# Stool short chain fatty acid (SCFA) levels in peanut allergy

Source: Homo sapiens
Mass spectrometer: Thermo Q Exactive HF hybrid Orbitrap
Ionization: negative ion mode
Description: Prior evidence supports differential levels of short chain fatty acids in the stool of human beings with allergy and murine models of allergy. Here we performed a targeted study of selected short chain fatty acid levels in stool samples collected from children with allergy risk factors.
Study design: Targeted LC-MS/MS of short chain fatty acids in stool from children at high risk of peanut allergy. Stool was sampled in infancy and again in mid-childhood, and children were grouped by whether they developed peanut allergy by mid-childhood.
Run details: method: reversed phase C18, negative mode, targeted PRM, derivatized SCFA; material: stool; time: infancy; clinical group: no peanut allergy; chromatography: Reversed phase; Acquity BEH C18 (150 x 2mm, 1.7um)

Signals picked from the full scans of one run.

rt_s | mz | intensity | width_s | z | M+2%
269 | 166.943 | 6.8e3 | 12 | - | -
269 | 195.927 | 6.3e3 | 4 | - | -
269 | 196.947 | 1.8e4 | 24 | - | -
269 | 258.039 | 9.8e3 | 41 | - | -
269 | 241.914 | 8.0e3 | 9 | - | -
269 | 190.904 | 7.6e3 | 9 | - | -
269 | 203.844 | 7.3e3 | 10 | - | -
269 | 222.906 | 6.3e3 | 7 | - | -
269 | 218.963 | 5.5e3 | 4 | - | -
269 | 248.909 | 5.4e3 | 5 | - | -
269 | 342.843 | 4.9e3 | 4 | - | -
270 | 276.922 | 1.0e4 | 15 | - | -
270 | 204.902 | 6.4e3 | 2 | - | -
270 | 216.966 | 5.2e3 | 1 | - | -
270 | 292.987 | 8.7e3 | 30 | - | -
270 | 437.849 | 6.8e3 | 54 | - | -
270 | 464.879 | 5.9e3 | 3 | - | -
270 | 214.033 | 5.6e3 | 2 | - | -
270 | 181.016 | 6.0e3 | 3 | - | -
270 | 164.046 | 5.4e3 | 3 | - | -
270 | 359.137 | 1.3e4 | 4 | - | -
270 | 207.984 | 9.1e3 | 4 | - | -
270 | 155.931 | 7.0e3 | 2 | - | -
270 | 180.923 | 6.8e3 | 4 | - | -
270 | 354.896 | 6.7e3 | 4 | - | -
270 | 248.040 | 5.7e3 | 2 | - | -
271 | 235.990 | 1.9e4 | 4 | - | -
271 | 153.030 | 6.4e3 | 4 | - | -
271 | 228.903 | 6.1e3 | 5 | - | -
271 | 249.030 | 5.8e3 | 2 | - | -
271 | 248.849 | 5.0e3 | 2 | - | -
271 | 228.983 | 1.0e4 | 32 | - | -
271 | 370.887 | 8.0e3 | 47 | - | -
272 | 252.884 | 8.1e3 | 11 | - | -
272 | 186.888 | 7.0e3 | 12 | - | -
272 | 255.951 | 6.6e3 | 4 | - | -
272 | 158.990 | 6.3e3 | 5 | - | -
272 | 194.927 | 5.7e3 | 9 | - | -
272 | 194.933 | 4.5e3 | 1 | - | -
272 | 162.838 | 8.9e3 | 7 | - | -
272 | 363.876 | 6.1e3 | 6 | - | -
272 | 181.931 | 5.4e3 | 2 | - | -
273 | 266.090 | 1.0e4 | 4 | - | -
273 | 239.897 | 5.5e3 | 2 | - | -
273 | 400.910 | 8.8e3 | 8 | - | -
273 | 323.869 | 8.3e3 | 28 | - | -
273 | 250.044 | 8.2e3 | 3 | - | -
273 | 426.807 | 5.7e3 | 3 | - | -
273 | 255.882 | 5.4e3 | 4 | - | -
273 | 299.851 | 4.8e3 | 3 | - | -
273 | 289.891 | 5.9e3 | 2 | - | -
273 | 248.891 | 5.9e3 | 7 | - | -
273 | 224.913 | 5.8e3 | 3 | - | -
273 | 208.973 | 4.9e3 | 3 | - | -
273 | 200.092 | 6.4e3 | 7 | - | -
273 | 288.937 | 5.9e3 | 8 | - | -
274 | 265.031 | 1.6e4 | 53 | - | -
274 | 353.856 | 1.2e4 | 9 | - | -
274 | 332.932 | 7.1e3 | 21 | - | -
274 | 200.129 | 7.0e3 | 10 | - | -
274 | 240.903 | 6.2e3 | 4 | - | -
274 | 316.849 | 6.1e3 | 4 | - | -
274 | 154.898 | 5.7e3 | 9 | - | -
274 | 283.954 | 5.6e3 | 15 | - | -
274 | 195.907 | 5.6e3 | 4 | - | -
274 | 308.050 | 5.3e3 | 1 | - | -
274 | 237.888 | 4.9e3 | 4 | - | -
274 | 226.900 | 8.9e3 | 16 | - | -
274 | 261.978 | 5.8e3 | 6 | - | -
274 | 180.930 | 8.5e3 | 26 | - | -
274 | 185.006 | 8.0e3 | 53 | - | -
274 | 181.016 | 6.0e3 | 4 | - | -
274 | 185.043 | 1.4e4 | 49 | - | -
274 | 207.984 | 9.0e3 | 9 | - | -
274 | 222.906 | 5.8e3 | 2 | - | -
274 | 248.040 | 5.5e3 | 2 | - | -
274 | 327.097 | 4.8e3 | 3 | - | -
275 | 223.918 | 7.2e3 | 5 | - | -
275 | 190.904 | 7.1e3 | 17 | - | -
275 | 377.858 | 6.9e3 | 41 | - | -
275 | 346.802 | 4.9e3 | 5 | - | -
275 | 201.906 | 4.9e3 | 3 | - | -
275 | 154.973 | 2.3e4 | 92 | - | -
275 | 293.061 | 1.2e4 | 3 | - | -
275 | 408.189 | 1.2e4 | 7 | - | -
275 | 194.988 | 6.1e3 | 32 | - | -
275 | 327.921 | 5.2e3 | 3 | - | -
275 | 214.033 | 4.8e3 | 2 | - | -
275 | 226.918 | 2.2e4 | 2 | - | -
275 | 211.097 | 5.1e3 | 5 | - | -
276 | 196.946 | 1.6e4 | 18 | - | -
276 | 277.937 | 7.5e3 | 18 | - | -
276 | 240.871 | 6.6e3 | 3 | - | -
276 | 184.897 | 6.5e3 | 4 | - | -
276 | 369.844 | 5.3e3 | 2 | - | -
276 | 333.018 | 4.8e3 | 2 | - | -
276 | 172.929 | 6.9e3 | 46 | - | -
276 | 336.891 | 4.2e3 | 2 | - | -
276 | 235.991 | 1.9e4 | 4 | - | -
276 | 156.924 | 1.2e4 | 85 | - | -
276 | 287.913 | 9.6e3 | 13 | - | -
276 | 298.940 | 8.6e3 | 24 | - | -
276 | 157.871 | 7.6e3 | 9 | - | -
276 | 341.966 | 7.1e3 | 14 | - | -
276 | 204.966 | 5.7e3 | 3 | - | -
276 | 179.034 | 5.5e3 | 4 | - | -
276 | 177.040 | 5.2e3 | 4 | - | -
276 | 272.037 | 9.1e3 | 25 | - | -
276 | 227.039 | 7.4e3 | 13 | - | -
276 | 171.019 | 7.0e3 | 11 | - | -
276 | 249.031 | 6.3e3 | 4 | - | -
276 | 154.050 | 5.9e3 | 14 | - | -
276 | 421.844 | 5.4e3 | 1 | - | -
276 | 214.892 | 5.2e3 | 3 | - | -
276 | 211.914 | 5.2e3 | 5 | - | -
276 | 311.935 | 5.2e3 | 10 | - | -
277 | 186.888 | 7.0e3 | 55 | - | -
277 | 150.946 | 5.8e3 | 5 | - | -
277 | 158.990 | 5.6e3 | 9 | - | -
277 | 255.951 | 5.2e3 | 2 | - | -
277 | 189.870 | 5.8e3 | 7 | - | -
277 | 229.008 | 5.5e3 | 8 | - | -
277 | 218.963 | 5.2e3 | 6 | - | -
277 | 244.948 | 4.2e3 | 2 | - | -
277 | 322.080 | 7.6e3 | 3 | - | -
277 | 363.876 | 6.1e3 | 16 | - | -
277 | 216.013 | 5.5e3 | 2 | - | -
278 | 235.862 | 1.9e4 | 5 | - | -
278 | 252.997 | 1.0e4 | 92 | - | -
278 | 171.831 | 7.0e3 | 6 | - | -
278 | 287.850 | 5.0e3 | 3 | - | -
278 | 184.097 | 5.5e3 | 2 | - | -
278 | 204.937 | 5.3e3 | 15 | - | -
278 | 216.966 | 5.3e3 | 2 | - | -
278 | 336.082 | 7.1e3 | 18 | - | -
278 | 174.001 | 6.2e3 | 15 | - | -
278 | 219.862 | 5.3e3 | 2 | - | -
278 | 189.016 | 5.0e3 | 2 | - | -
278 | 230.914 | 5.0e3 | 3 | - | -
278 | 208.973 | 4.9e3 | 4 | - | -
278 | 405.877 | 4.2e3 | 2 | - | -
278 | 310.116 | 1.0e4 | 3 | - | -
278 | 173.118 | 6.4e3 | 23 | - | -
278 | 153.030 | 5.4e3 | 3 | - | -
279 | 222.984 | 8.9e3 | 34 | - | -
279 | 353.856 | 7.4e3 | 11 | - | -
279 | 336.891 | 6.8e3 | 2 | - | -
279 | 195.907 | 6.0e3 | 2 | - | -
279 | 155.931 | 5.6e3 | 16 | - | -
279 | 250.045 | 5.5e3 | 6 | - | -
279 | 200.092 | 5.3e3 | 4 | - | -
279 | 240.903 | 5.2e3 | 7 | - | -
279 | 184.022 | 4.9e3 | 4 | - | -
279 | 185.916 | 6.1e3 | 2 | - | -
279 | 181.931 | 4.9e3 | 3 | - | -
279 | 157.872 | 9.1e3 | 5 | - | -
279 | 267.047 | 8.0e3 | 32 | - | -
279 | 383.852 | 5.5e3 | 2 | - | -
280 | 235.990 | 1.7e4 | 3 | - | -
280 | 154.946 | 5.6e3 | 14 | - | -
280 | 154.932 | 5.5e3 | 4 | - | -
280 | 303.938 | 4.9e3 | 3 | - | -
280 | 255.951 | 4.3e3 | 4 | - | -
280 | 339.131 | 1.4e4 | 4 | - | -
280 | 174.996 | 7.6e3 | 26 | - | -
280 | 162.838 | 7.2e3 | 21 | - | -
280 | 255.882 | 4.8e3 | 7 | - | -
280 | 249.919 | 4.6e3 | 3 | - | -
280 | 227.039 | 6.4e3 | 5 | - | -
280 | 231.871 | 5.6e3 | 7 | - | -
280 | 181.016 | 5.5e3 | 2 | - | -
280 | 249.030 | 5.3e3 | 2 | - | -
281 | 204.893 | 4.6e3 | 3 | - | -
281 | 170.833 | 4.3e3 | 2 | - | -
281 | 322.904 | 6.8e3 | 14 | - | -
281 | 239.897 | 6.1e3 | 6 | - | -
281 | 226.900 | 7.9e3 | 18 | - | -
281 | 333.018 | 5.6e3 | 2 | - | -
281 | 366.870 | 5.2e3 | 9 | - | -
281 | 255.922 | 4.0e3 | 2 | - | -
281 | 311.069 | 4.9e3 | 5 | - | -
282 | 340.079 | 2.0e4 | 3 | - | -
282 | 354.896 | 6.2e3 | 13 | - | -
282 | 158.014 | 5.9e3 | 8 | - | -
282 | 248.891 | 5.5e3 | 5 | - | -
282 | 256.921 | 5.1e3 | 9 | - | -
282 | 171.831 | 5.1e3 | 16 | - | -
282 | 369.844 | 4.8e3 | 2 | - | -
282 | 237.888 | 4.6e3 | 3 | - | -
282 | 248.040 | 4.3e3 | 3 | - | -
282 | 204.966 | 5.0e3 | 2 | - | -
282 | 382.839 | 5.7e3 | 4 | - | -
282 | 215.926 | 6.5e3 | 12 | - | -
282 | 194.927 | 5.6e3 | 3 | - | -
282 | 316.875 | 4.4e3 | 3 | - | -
283 | 189.030 | 5.9e3 | 16 | - | -
283 | 203.844 | 4.4e3 | 2 | - | -
283 | 195.927 | 4.4e3 | 2 | - | -
283 | 235.991 | 1.5e4 | 3 | - | -
283 | 254.078 | 1.3e4 | 4 | - | -
283 | 289.891 | 6.9e3 | 10 | - | -
283 | 161.045 | 6.4e3 | 6 | - | -
283 | 160.841 | 5.5e3 | 13 | - | -
283 | 170.082 | 5.5e3 | 9 | - | -
283 | 341.906 | 5.4e3 | 31 | - | -
283 | 201.906 | 5.3e3 | 5 | - | -
283 | 249.030 | 5.2e3 | 1 | - | -
283 | 223.918 | 5.1e3 | 7 | - | -
283 | 181.016 | 5.1e3 | 1 | - | -
283 | 445.832 | 4.4e3 | 4 | - | -
283 | 244.948 | 5.1e3 | 3 | - | -
283 | 265.928 | 5.1e3 | 2 | - | -
283 | 216.909 | 5.1e3 | 5 | - | -
283 | 208.973 | 4.9e3 | 2 | - | -
283 | 184.097 | 4.6e3 | 4 | - | -
283 | 392.870 | 5.0e3 | 3 | - | -
283 | 186.001 | 4.9e3 | 6 | - | -
283 | 308.050 | 4.0e3 | 3 | - | -
284 | 368.890 | 6.3e3 | 10 | - | -
284 | 218.963 | 5.6e3 | 20 | - | -
284 | 219.862 | 4.7e3 | 2 | - | -
284 | 204.893 | 4.4e3 | 3 | - | -
284 | 244.960 | 4.3e3 | 2 | - | -
284 | 353.857 | 7.4e3 | 14 | - | -
284 | 325.867 | 4.5e3 | 2 | - | -
284 | 393.850 | 4.1e3 | 2 | - | -
284 | 187.934 | 5.9e3 | 3 | - | -
284 | 181.917 | 5.0e3 | 6 | - | -
284 | 346.802 | 4.9e3 | 2 | - | -
285 | 211.097 | 6.4e3 | 7 | - | -
285 | 440.890 | 5.9e3 | 26 | - | -
285 | 277.012 | 4.9e3 | 2 | - | -
285 | 237.888 | 4.7e3 | 2 | - | -
285 | 222.899 | 6.1e3 | 9 | - | -
285 | 369.922 | 5.5e3 | 12 | - | -
285 | 184.022 | 5.4e3 | 6 | - | -
285 | 402.899 | 4.8e3 | 3 | - | -
285 | 355.856 | 4.4e3 | 3 | - | -
285 | 240.903 | 5.6e3 | 6 | - | -
285 | 194.927 | 5.3e3 | 6 | - | -
285 | 216.013 | 5.2e3 | 3 | - | -
286 | 235.863 | 1.4e4 | 2 | - | -
286 | 184.897 | 4.1e3 | 3 | - | -
286 | 203.056 | 2.1e4 | 4 | - | -
286 | 161.045 | 6.8e3 | 3 | - | -
286 | 277.937 | 6.0e3 | 2 | - | -
286 | 300.919 | 5.2e3 | 7 | - | -
286 | 271.044 | 1.4e4 | 4 | - | -
286 | 268.094 | 6.3e3 | 3 | - | -
286 | 255.951 | 5.9e3 | 2 | - | -
286 | 353.841 | 4.8e3 | 2 | - | -
286 | 189.870 | 4.4e3 | 7 | - | -
286 | 158.045 | 4.3e3 | 2 | - | -
286 | 387.834 | 4.0e3 | 3 | - | -
286 | 235.990 | 1.5e4 | 6 | - | -
286 | 200.919 | 1.1e4 | 93 | - | -
286 | 219.862 | 4.8e3 | 2 | - | -
287 | 207.984 | 7.6e3 | 6 | - | -
287 | 174.996 | 7.1e3 | 6 | - | -
287 | 280.920 | 6.3e3 | 6 | - | -
287 | 204.966 | 5.9e3 | 2 | - | -
287 | 244.948 | 4.9e3 | 3 | - | -
287 | 218.970 | 4.5e3 | 2 | - | -
287 | 177.040 | 4.1e3 | 3 | - | -
287 | 164.046 | 3.8e3 | 1 | - | -
287 | 210.950 | 4.8e3 | 4 | - | -
287 | 373.906 | 4.6e3 | 3 | - | -
288 | 153.018 | 1.0e4 | 5 | - | -
288 | 341.966 | 5.7e3 | 2 | - | -
288 | 389.892 | 5.5e3 | 3 | - | -
288 | 442.895 | 4.9e3 | 4 | - | -
288 | 154.898 | 4.8e3 | 5 | - | -
288 | 189.016 | 4.1e3 | 3 | - | -
288 | 169.014 | 1.1e4 | 4 | - | -
288 | 215.926 | 5.5e3 | 51 | - | -
288 | 445.832 | 5.3e3 | 3 | - | -
288 | 277.937 | 5.3e3 | 5 | - | -
288 | 187.934 | 4.7e3 | 1 | - | -
288 | 213.887 | 6.7e3 | 8 | - | -
288 | 157.086 | 5.7e3 | 48 | - | -
288 | 181.931 | 5.2e3 | 10 | - | -
289 | 159.085 | 6.0e3 | 13 | - | -
289 | 241.914 | 4.1e3 | 4 | - | -
289 | 227.039 | 7.1e3 | 5 | - | -
289 | 166.998 | 5.3e3 | 3 | - | -
289 | 285.927 | 4.5e3 | 2 | - | -
289 | 184.897 | 4.2e3 | 1 | - | -
289 | 316.875 | 3.9e3 | 2 | - | -
289 | 303.932 | 5.4e3 | 6 | - | -
289 | 289.890 | 5.2e3 | 2 | - | -
289 | 179.034 | 4.3e3 | 2 | - | -
289 | 235.861 | 1.6e4 | 4 | - | -
289 | 181.937 | 1.4e4 | 84 | - | -
289 | 224.068 | 1.0e4 | 5 | - | -
289 | 354.896 | 6.1e3 | 1 | - | -
289 | 248.891 | 5.5e3 | 3 | - | -
289 | 265.928 | 4.5e3 | 5 | - | -
289 | 218.934 | 4.5e3 | 2 | - | -
290 | 326.100 | 5.8e3 | 4 | - | -
290 | 327.860 | 4.9e3 | 5 | - | -
290 | 210.950 | 4.8e3 | 6 | - | -
290 | 336.891 | 4.3e3 | 7 | - | -
291 | 309.084 | 6.7e3 | 3 | - | -
291 | 382.839 | 4.4e3 | 4 | - | -
291 | 268.058 | 7.7e3 | 3 | - | -
291 | 201.906 | 5.0e3 | 5 | - | -
291 | 287.913 | 4.8e3 | 3 | - | -
291 | 155.931 | 4.2e3 | 4 | - | -
291 | 464.879 | 4.6e3 | 3 | - | -
291 | 235.990 | 1.4e4 | 11 | - | -
291 | 249.030 | 6.2e3 | 16 | - | -
291 | 235.962 | 6.0e3 | 20 | - | -
291 | 231.854 | 5.8e3 | 19 | - | -
291 | 198.894 | 4.4e3 | 2 | - | -
291 | 214.892 | 4.4e3 | 5 | - | -
292 | 207.984 | 7.6e3 | 11 | - | -
292 | 187.934 | 5.3e3 | 2 | - | -
292 | 316.849 | 4.9e3 | 7 | - | -
292 | 299.841 | 4.4e3 | 2 | - | -
292 | 166.943 | 7.2e3 | 48 | - | -
292 | 208.973 | 4.9e3 | 8 | - | -
292 | 353.857 | 4.5e3 | 2 | - | -
292 | 366.870 | 4.5e3 | 5 | - | -
292 | 276.922 | 7.1e3 | 8 | - | -
292 | 216.909 | 4.7e3 | 2 | - | -
292 | 244.948 | 4.3e3 | 2 | - | -
293 | 215.092 | 5.0e3 | 7 | - | -
293 | 249.919 | 5.0e3 | 6 | - | -
293 | 401.926 | 4.5e3 | 3 | - | -
293 | 392.870 | 4.0e3 | 3 | - | -
293 | 372.904 | 7.1e3 | 2 | - | -
293 | 468.897 | 6.8e3 | 3 | - | -
293 | 365.889 | 5.9e3 | 3 | - | -
293 | 189.870 | 4.9e3 | 5 | - | -
293 | 277.012 | 4.3e3 | 3 | - | -
293 | 237.888 | 4.2e3 | 8 | - | -
293 | 203.844 | 3.8e3 | 2 | - | -
293 | 230.900 | 3.8e3 | 3 | - | -
293 | 363.876 | 6.7e3 | 4 | - | -
293 | 320.865 | 5.2e3 | 2 | - | -
293 | 489.871 | 4.9e3 | 3 | - | -
293 | 200.129 | 4.8e3 | 9 | - | -
293 | 214.033 | 4.7e3 | 4 | - | -
293 | 174.996 | 8.0e3 | 11 | - | -
293 | 375.109 | 6.2e3 | 2 | - | -
293 | 161.045 | 5.0e3 | 4 | - | -
293 | 170.833 | 4.4e3 | 6 | - | -
294 | 244.960 | 6.2e3 | 51 | - | -
294 | 222.899 | 5.2e3 | 3 | - | -
294 | 393.850 | 4.9e3 | 5 | - | -
294 | 154.898 | 4.8e3 | 4 | - | -
294 | 323.869 | 4.7e3 | 4 | - | -
294 | 160.915 | 4.3e3 | 2 | - | -
294 | 207.919 | 8.6e3 | 3 | - | -
294 | 354.896 | 5.4e3 | 7 | - | -
294 | 204.937 | 5.2e3 | 8 | - | -
294 | 287.913 | 5.1e3 | 5 | - | -
294 | 382.839 | 4.9e3 | 3 | - | -
294 | 195.907 | 4.2e3 | 3 | - | -
294 | 240.903 | 4.7e3 | 12 | - | -
294 | 335.836 | 4.3e3 | 3 | - | -
295 | 402.899 | 4.2e3 | 7 | - | -
295 | 198.894 | 4.0e3 | 4 | - | -
295 | 289.891 | 5.2e3 | 5 | - | -
295 | 395.962 | 4.4e3 | 3 | - | -
295 | 194.927 | 4.3e3 | 3 | - | -
295 | 430.863 | 3.8e3 | 3 | - | -
295 | 179.034 | 3.8e3 | 1 | - | -
295 | 187.934 | 4.1e3 | 2 | - | -
295 | 283.954 | 5.7e3 | 9 | - | -
295 | 210.962 | 5.4e3 | 31 | - | -
296 | 171.019 | 7.9e3 | 5 | - | -
296 | 405.877 | 5.2e3 | 6 | - | -
296 | 248.040 | 4.1e3 | 10 | - | -
296 | 389.892 | 4.1e3 | 2 | - | -
296 | 216.013 | 5.9e3 | 4 | - | -
296 | 277.937 | 4.4e3 | 2 | - | -
296 | 235.864 | 8.7e3 | 1 | - | -
296 | 464.879 | 5.4e3 | 4 | - | -
297 | 451.109 | 4.9e3 | 3 | - | -
297 | 204.902 | 4.2e3 | 2 | - | -
297 | 445.832 | 3.9e3 | 4 | - | -
297 | 365.889 | 5.0e3 | 1 | - | -
297 | 320.865 | 4.9e3 | 6 | - | -
297 | 332.932 | 6.2e3 | 41 | - | -
297 | 213.022 | 4.6e3 | 6 | - | -
297 | 210.950 | 5.7e3 | 18 | - | -
297 | 300.919 | 5.4e3 | 13 | - | -
297 | 211.908 | 4.3e3 | 4 | - | -
297 | 211.914 | 4.3e3 | 3 | - | -
298 | 154.050 | 3.9e3 | 3 | - | -
298 | 207.919 | 7.1e3 | 3 | - | -
298 | 154.932 | 5.3e3 | 22 | - | -
298 | 285.927 | 4.6e3 | 8 | - | -
298 | 320.891 | 5.7e3 | 8 | - | -
298 | 327.860 | 4.0e3 | 4 | - | -
299 | 181.016 | 6.1e3 | 39 | - | -
299 | 323.869 | 4.9e3 | 5 | - | -
299 | 158.014 | 3.9e3 | 3 | - | -
299 | 222.906 | 6.5e3 | 67 | - | -
